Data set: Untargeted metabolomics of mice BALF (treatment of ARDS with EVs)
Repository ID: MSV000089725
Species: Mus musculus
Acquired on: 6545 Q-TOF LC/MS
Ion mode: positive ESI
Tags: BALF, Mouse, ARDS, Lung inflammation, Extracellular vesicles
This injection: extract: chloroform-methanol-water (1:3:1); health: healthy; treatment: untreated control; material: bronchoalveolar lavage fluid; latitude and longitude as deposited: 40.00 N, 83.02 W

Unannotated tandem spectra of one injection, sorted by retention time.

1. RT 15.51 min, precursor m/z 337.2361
strong (>30%): 337.234
medium (5-30%): 55.055 163.147 137.057 145.994 277.220 208.950 302.290 289.161 71.084

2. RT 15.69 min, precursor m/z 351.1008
strong (>30%): 152.099 254.872 189.129 221.006 274.951 305.146
medium (5-30%): 234.001 318.945 295.144 259.249

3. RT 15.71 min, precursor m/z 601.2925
strong (>30%): 335.126
medium (5-30%): 289.152 89.061
weak (<5%): 267.142 336.125 196.978 421.177 507.362 368.901 315.273

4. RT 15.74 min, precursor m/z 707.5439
strong (>30%): 184.074
medium (5-30%): 185.078 707.541
weak (<5%): 56.049 186.075 663.460 87.101 323.347 155.084 72.078

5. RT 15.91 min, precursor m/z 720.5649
strong (>30%): 720.556
medium (5-30%): 184.075
weak (<5%): 237.149 685.435 674.416

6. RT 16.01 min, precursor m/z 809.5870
strong (>30%): 809.585
weak (<5%): 787.501 786.262 671.065 782.380 793.945 479.330 760.590 782.563 385.223

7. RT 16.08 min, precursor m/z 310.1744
strong (>30%): 266.181 310.172
medium (5-30%): 81.996 223.140 56.966 294.193 146.023 139.081
weak (<5%): 267.185 266.102

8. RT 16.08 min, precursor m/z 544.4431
strong (>30%): 544.443 273.227 272.224
weak (<5%): 90.053 294.201 274.229

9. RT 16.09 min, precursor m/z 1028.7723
strong (>30%): 757.558 756.554
medium (5-30%): 698.484 574.487 697.477 86.096 146.982 758.558
weak (<5%): 478.332 87.100

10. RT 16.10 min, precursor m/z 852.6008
strong (>30%): 581.387
medium (5-30%): 582.389 310.171
weak (<5%): 399.218 537.398 266.177 493.407 90.057

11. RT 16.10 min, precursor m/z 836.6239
strong (>30%): 565.409 477.429 566.411
medium (5-30%): 478.431 521.420 254.211 383.241
weak (<5%): 495.446 503.411 339.247

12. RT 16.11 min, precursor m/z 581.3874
strong (>30%): 310.171 581.385 399.219
medium (5-30%): 493.405 537.397 266.180 311.171 309.225 267.184 90.053

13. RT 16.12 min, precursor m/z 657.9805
strong (>30%): 657.981
medium (5-30%): 522.372
weak (<5%): 478.330 639.243 522.876 521.867 560.531 525.132 611.726 523.372

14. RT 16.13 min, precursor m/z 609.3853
strong (>30%): 316.188 609.385
medium (5-30%): 90.056 317.193 577.131
weak (<5%): 274.226 565.392 339.136 67.055 92.058

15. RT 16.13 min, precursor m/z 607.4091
strong (>30%): 90.056
medium (5-30%): 272.223 607.403 254.211
weak (<5%): 57.069 336.225 183.173 91.060 405.231 587.411

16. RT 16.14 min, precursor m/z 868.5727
strong (>30%): 509.378
medium (5-30%): 597.358 510.381 553.370
weak (<5%): 598.358 371.199 254.209 281.143 507.379 554.369

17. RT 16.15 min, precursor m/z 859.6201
strong (>30%): 316.188 317.191
medium (5-30%): 588.393 587.389 589.389
weak (<5%): 318.196 67.016 531.361 89.061 543.397

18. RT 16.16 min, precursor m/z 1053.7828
strong (>30%): 782.568
medium (5-30%): 783.572 723.497 146.983 724.503 599.506
weak (<5%): 791.079 86.096 754.532 742.372

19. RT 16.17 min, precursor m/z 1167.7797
strong (>30%): 1167.774
medium (5-30%): 896.570
weak (<5%): 758.569 1032.671 892.185 897.966 1032.172 898.070 647.729 1076.763

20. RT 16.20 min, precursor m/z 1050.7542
strong (>30%): 757.556 1050.753 756.552
medium (5-30%): 780.549 698.479 86.096 697.483 574.490 146.981 478.326

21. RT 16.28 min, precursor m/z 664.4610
strong (>30%): 552.335 608.394 496.271
medium (5-30%): 495.268 551.331 57.071 102.065 439.204 607.403 585.759

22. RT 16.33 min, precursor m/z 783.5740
strong (>30%): 184.074 783.574 724.494 600.506 146.981
medium (5-30%): 86.098 725.508 578.524 185.078 373.675

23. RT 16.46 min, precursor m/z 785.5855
strong (>30%): 785.586
medium (5-30%): 776.005 756.540
weak (<5%): 776.528 389.367 755.544 730.863 361.232 146.983 756.420

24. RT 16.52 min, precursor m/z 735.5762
strong (>30%): 184.075
medium (5-30%): 735.576 185.077
weak (<5%): 86.096

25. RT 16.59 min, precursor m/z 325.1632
strong (>30%): 325.162
medium (5-30%): 83.084 80.948 271.206 293.200 60.081 246.992 309.035
weak (<5%): 189.130 271.281

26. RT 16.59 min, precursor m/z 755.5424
strong (>30%): 755.543
weak (<5%): 697.471 69.071 739.629 550.477 686.642 695.461 146.981 696.470 480.333

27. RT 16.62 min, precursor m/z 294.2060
strong (>30%): 294.210 112.036 244.930
medium (5-30%): 218.058 205.090 123.113 262.888
weak (<5%): 218.080 112.064 69.966

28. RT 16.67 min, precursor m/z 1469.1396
strong (>30%): 1469.141 184.075 735.578 734.574
weak (<5%): 86.097 198.088 1357.963 749.588 104.107 734.835

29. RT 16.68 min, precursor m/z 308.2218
strong (>30%): 308.223
medium (5-30%): 277.049
weak (<5%): 285.106 273.264 291.204 111.080

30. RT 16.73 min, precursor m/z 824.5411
strong (>30%): 756.552
medium (5-30%): 697.482 146.982 86.098 757.556 757.580 412.240 573.484
weak (<5%): 551.508 504.339

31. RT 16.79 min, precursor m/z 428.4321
strong (>30%): 428.437
medium (5-30%): 412.769 396.412 215.220
weak (<5%): 340.348 406.903 215.016 58.065 214.217 339.347

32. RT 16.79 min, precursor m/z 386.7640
strong (>30%): 295.196
medium (5-30%): 296.198 86.096 163.016
weak (<5%): 71.086 222.023 87.099 259.141 87.061 239.236

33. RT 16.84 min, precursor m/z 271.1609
strong (>30%): 239.133
medium (5-30%): 57.032 70.978 127.074 183.181 192.956 139.079 84.958 56.965 81.074

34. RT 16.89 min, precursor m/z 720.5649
strong (>30%): 720.557
medium (5-30%): 184.073
weak (<5%): 697.929 296.224 688.716 502.286 261.104 580.513 700.290

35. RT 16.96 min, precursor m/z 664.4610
strong (>30%): 552.336 608.398 496.272 495.266 551.332
medium (5-30%): 664.454 609.396 439.203 440.205 637.026

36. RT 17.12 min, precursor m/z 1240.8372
strong (>30%): 1240.837
medium (5-30%): 756.555
weak (<5%): 757.563 1238.844 1220.528 757.692 754.535 755.533

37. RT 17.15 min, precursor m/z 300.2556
strong (>30%): 300.255
medium (5-30%): 90.056
weak (<5%): 283.257 268.901 91.055

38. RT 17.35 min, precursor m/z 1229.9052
strong (>30%): 184.074 734.571 1229.906 496.341
medium (5-30%): 735.578
weak (<5%): 510.363 104.105 497.344 733.556 86.095

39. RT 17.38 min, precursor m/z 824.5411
strong (>30%): 824.541
weak (<5%): 756.553 800.893 792.501 219.171 757.551 393.285 757.329 645.475

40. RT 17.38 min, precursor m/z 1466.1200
strong (>30%): 1466.120 184.074 732.557 734.572
medium (5-30%): 735.573 733.557
weak (<5%): 60.081 86.094 749.583 476.312

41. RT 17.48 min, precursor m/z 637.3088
strong (>30%): 581.245
medium (5-30%): 637.308 393.088 525.183 582.248 469.121 146.984
weak (<5%): 57.069 337.024 471.371

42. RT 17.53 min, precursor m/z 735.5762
strong (>30%): 184.074
medium (5-30%): 185.078 735.574
weak (<5%): 184.138 86.098

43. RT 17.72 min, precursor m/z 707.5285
strong (>30%): 184.074
medium (5-30%): 185.078
weak (<5%): 69.031 86.094 60.080 580.407 679.426 125.100 233.177 660.375

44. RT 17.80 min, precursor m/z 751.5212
strong (>30%): 751.523
weak (<5%): 743.034 622.400 263.151 496.348 453.247 184.072 743.322 721.571 743.558

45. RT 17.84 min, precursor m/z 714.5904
strong (>30%): 525.421 55.054 307.261 193.117 216.102 478.332 479.332 705.360 187.142 655.466

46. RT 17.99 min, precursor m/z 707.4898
strong (>30%): 707.491
medium (5-30%): 184.072 702.087
weak (<5%): 698.347 369.383 394.361 580.514 684.154 452.483 692.294

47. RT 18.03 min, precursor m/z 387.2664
strong (>30%): 295.196
medium (5-30%): 86.096 296.201
weak (<5%): 83.086 163.017 162.946 82.944 283.264 153.093 231.126

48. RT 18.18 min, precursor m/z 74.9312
strong (>30%): 74.931
weak (<5%): 62.981

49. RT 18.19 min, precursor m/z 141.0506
strong (>30%): 141.051 108.954
medium (5-30%): 109.023 85.080 113.026 84.929 124.968
weak (<5%): 131.034 81.964 124.944

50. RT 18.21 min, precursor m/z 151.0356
strong (>30%): 151.036 118.988
medium (5-30%): 133.026 141.920
weak (<5%): 94.902 84.959 119.019 111.013 133.106 132.907

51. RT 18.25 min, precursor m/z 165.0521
strong (>30%): 88.969 100.932 117.031 103.014 84.960 86.952 132.903 56.942
medium (5-30%): 132.955 118.957

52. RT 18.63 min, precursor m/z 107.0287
strong (>30%): 59.008 75.003 74.930 88.952
medium (5-30%): 77.016 101.955 100.952 107.027 82.960
weak (<5%): 51.021

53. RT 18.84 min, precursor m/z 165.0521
strong (>30%): 88.969 100.933 56.943 103.014 86.954 146.960
medium (5-30%): 117.030 102.943 132.904 55.935

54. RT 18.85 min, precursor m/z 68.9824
strong (>30%): 56.963
medium (5-30%): 68.981

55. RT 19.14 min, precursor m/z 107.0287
strong (>30%): 75.002 88.952 59.007 77.016
medium (5-30%): 89.019 70.981 78.985 60.974 71.927 74.931

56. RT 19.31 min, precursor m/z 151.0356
strong (>30%): 103.015 60.987 132.904
medium (5-30%): 133.024 84.960 86.970 101.010 118.966 81.068 62.946

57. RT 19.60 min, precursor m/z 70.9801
strong (>30%): 71.049 70.982
weak (<5%): 70.943

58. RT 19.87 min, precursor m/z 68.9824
strong (>30%): 59.964
weak (<5%): 60.005

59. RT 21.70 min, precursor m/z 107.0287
strong (>30%): 107.029 88.954 97.958
medium (5-30%): 78.999 77.017 88.990 74.931
weak (<5%): 70.979 89.041 84.957

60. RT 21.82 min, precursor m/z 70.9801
strong (>30%): 70.981
medium (5-30%): 56.963

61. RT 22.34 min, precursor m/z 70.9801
strong (>30%): 71.049
medium (5-30%): 70.981
weak (<5%): 71.011 71.221 71.092

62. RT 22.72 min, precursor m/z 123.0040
strong (>30%): 123.003 95.009
medium (5-30%): 104.973 86.992 105.002 94.934 90.903 90.982 109.960 78.950

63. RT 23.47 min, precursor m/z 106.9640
strong (>30%): 88.953
medium (5-30%): 106.961 88.991 97.959 77.018 78.997 75.002 89.021 60.987 89.042

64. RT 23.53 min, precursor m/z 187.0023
strong (>30%): 168.955 187.001 168.997 136.932
medium (5-30%): 154.999 177.897 140.954 177.913 138.981 158.891

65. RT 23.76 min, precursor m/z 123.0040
strong (>30%): 123.004
medium (5-30%): 95.009 84.958 105.968 75.004
weak (<5%): 119.851 95.047

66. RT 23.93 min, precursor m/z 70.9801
strong (>30%): 70.980
medium (5-30%): 56.966
weak (<5%): 50.001

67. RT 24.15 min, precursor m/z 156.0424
strong (>30%): 156.044 78.983 128.958 134.941 95.961 58.960
medium (5-30%): 96.968 96.995 146.911 112.055

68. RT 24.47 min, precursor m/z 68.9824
strong (>30%): 59.470
medium (5-30%): 56.966 68.981
